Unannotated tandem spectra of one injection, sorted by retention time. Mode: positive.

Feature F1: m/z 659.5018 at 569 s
375.2166 1
659.5031 100

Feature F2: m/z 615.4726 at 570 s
331.1887 1
615.4739 100

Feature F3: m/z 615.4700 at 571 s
331.1867 1
615.4712 100

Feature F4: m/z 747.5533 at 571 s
745.5383 100
747.5485 19

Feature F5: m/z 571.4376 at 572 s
287.1567 1
571.4388 100

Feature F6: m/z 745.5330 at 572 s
745.5334 100
745.8987 1

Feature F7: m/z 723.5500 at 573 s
171.1439 90
172.1474 11
199.1762 9
227.2084 100
228.2119 16
311.3054 6

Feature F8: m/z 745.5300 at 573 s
745.5301 100
745.8954 1

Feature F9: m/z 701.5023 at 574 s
701.5027 100
701.8567 1

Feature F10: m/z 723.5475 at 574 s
143.1110 4
171.1431 95
172.1467 11
199.1749 3
227.2078 100
228.2108 16
255.2399 7
311.3046 10
312.3085 2
720.4926 2

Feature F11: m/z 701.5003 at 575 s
701.5007 100
701.8549 1
701.9465 1

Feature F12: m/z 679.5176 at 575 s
171.1425 87
172.1460 10
199.1745 9
227.2067 100
228.2101 15
311.3031 5
538.5350 3

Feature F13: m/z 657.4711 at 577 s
657.4716 100
657.8138 1

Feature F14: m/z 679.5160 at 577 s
143.1099 6
171.1422 87
172.1452 11
199.1747 3
227.2062 100
228.2093 16
255.2381 9
311.3026 20
312.3029 8
326.3139 6
520.5223 4
536.5180 8
537.5193 4
538.5329 82
539.5363 33
540.5402 6
617.4184 3
676.4724 6
677.4628 13

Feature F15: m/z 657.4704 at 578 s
657.4706 100
657.8134 1
657.9029 1

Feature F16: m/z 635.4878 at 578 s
171.1420 84
172.1451 10
199.1740 9
227.2058 100
228.2088 15
311.3023 8

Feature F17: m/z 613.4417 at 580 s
613.4418 100

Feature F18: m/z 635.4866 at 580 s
143.1100 3
171.1418 95
172.1449 11
199.1739 4
227.2057 100
228.2089 17
255.2368 7
311.3014 12
494.5030 5
495.5071 2
577.4160 2
632.4514 4
633.4472 11

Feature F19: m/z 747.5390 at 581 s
184.0775 16
185.0809 1
311.3018 1
631.4363 1
689.4644 1
691.4545 3
692.4563 1
744.5020 4
744.9977 2
745.5209 40
747.5383 100

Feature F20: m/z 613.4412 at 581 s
613.4417 100

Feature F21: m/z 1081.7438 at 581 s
199.1736 1
200.1754 1
227.2053 2
228.2103 1
1077.6564 2
1077.7858 1
1078.6553 3
1078.7965 1
1079.6655 2
1081.7432 100

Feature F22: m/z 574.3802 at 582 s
570.4212 2
571.4279 100
572.4322 33
574.3803 56

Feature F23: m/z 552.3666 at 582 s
93.0711 2
95.0884 1
105.0726 1
107.0881 2
109.1038 2
119.0879 5
121.1038 3
131.0890 1
133.1039 4
135.1199 3
143.0887 2
145.1042 6
147.1193 2
157.1043 3
159.1199 4
161.1355 1
169.1051 1
171.1203 2
171.1404 1
173.1358 3
175.1519 4
183.1201 1
185.1363 2
187.1514 2
197.1364 3
199.1735 2
201.1679 2
209.1372 1
211.1514 1
223.1523 1
227.2056 3
255.2372 2
311.3001 3
491.3826 1
550.6403 23
552.3665 100

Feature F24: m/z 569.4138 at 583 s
569.4141 100

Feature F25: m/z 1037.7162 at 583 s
199.1736 1
200.1769 1
227.2051 1
228.2086 1
1035.6476 1
1037.7159 100

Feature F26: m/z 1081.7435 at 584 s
171.1414 1
199.1733 1
200.1758 1
227.2046 1
255.2375 1
1077.6558 2
1078.6647 3
1079.6570 2
1081.7423 100

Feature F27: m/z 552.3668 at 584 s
93.0723 1
95.0868 1
105.0733 1
107.0871 1
109.1039 1
119.0883 2
121.1044 2
131.0870 1
133.1044 2
135.1191 2
145.1041 3
147.1205 2
157.1040 2
159.1196 2
161.1357 1
169.1049 1
171.1198 1
171.1413 3
172.1441 1
173.1378 1
175.1510 3
187.1512 1
197.1363 1
199.1536 1
199.1721 1
201.1675 1
209.1366 1
211.1532 1
227.2056 3
228.2096 1
255.2361 2
298.3550 1
311.3001 2
491.3769 1
550.6403 31
552.3663 100

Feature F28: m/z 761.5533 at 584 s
184.0771 12
185.0811 1
617.6028 1
728.5129 1
729.0144 1
758.5587 2
759.5372 16
761.5535 100

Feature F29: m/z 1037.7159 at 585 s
199.1725 1
227.2038 1
1037.7151 100

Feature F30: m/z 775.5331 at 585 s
184.0766 14
185.0798 1
659.4612 1
717.5140 1
719.4846 2
720.4861 1
771.5391 1
772.5406 3
772.6285 1
773.5529 26
775.5330 100

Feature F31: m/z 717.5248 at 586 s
117.0936 1
175.1359 1
184.0759 1
696.6071 3
697.6104 2
698.6126 1
714.5243 1
715.5075 3
717.5262 100

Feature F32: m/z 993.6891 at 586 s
199.1734 1
227.2051 1
228.2084 1
991.6185 1
993.6883 100

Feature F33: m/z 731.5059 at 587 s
215.1842 1
321.2626 1
339.2748 2
414.3074 6
415.3127 1
727.9888 1
728.5106 9
729.0119 7
729.5240 15
731.5056 100

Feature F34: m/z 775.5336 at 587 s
184.0770 19
185.0807 2
719.4844 2
772.5383 3
773.5530 57
775.5339 100

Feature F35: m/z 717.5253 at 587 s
117.0933 1
175.1369 1
184.0762 1
661.4797 1
696.6047 3
697.6099 2
698.6161 1
714.4929 1
714.5246 1
715.5092 23
717.5257 100

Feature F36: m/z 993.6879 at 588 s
171.1411 1
199.1730 1
227.2053 1
991.6163 1
993.6873 100

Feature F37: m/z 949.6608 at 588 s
199.1728 1
227.2048 1
949.6605 100

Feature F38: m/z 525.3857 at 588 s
522.6076 1
525.3857 100

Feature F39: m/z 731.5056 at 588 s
339.2764 2
414.3078 6
415.3105 2
728.5098 6
729.0096 4
729.5250 38
731.5052 100

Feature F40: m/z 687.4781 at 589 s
684.4814 1
685.4988 15
687.4781 100

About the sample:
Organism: Homo sapiens
MS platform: maXis
Preparation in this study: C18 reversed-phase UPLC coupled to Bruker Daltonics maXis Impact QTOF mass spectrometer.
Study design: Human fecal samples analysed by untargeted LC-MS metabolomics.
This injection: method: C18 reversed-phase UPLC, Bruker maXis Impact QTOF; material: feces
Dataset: ONR - Human- QTOF
Tags: human, fecal
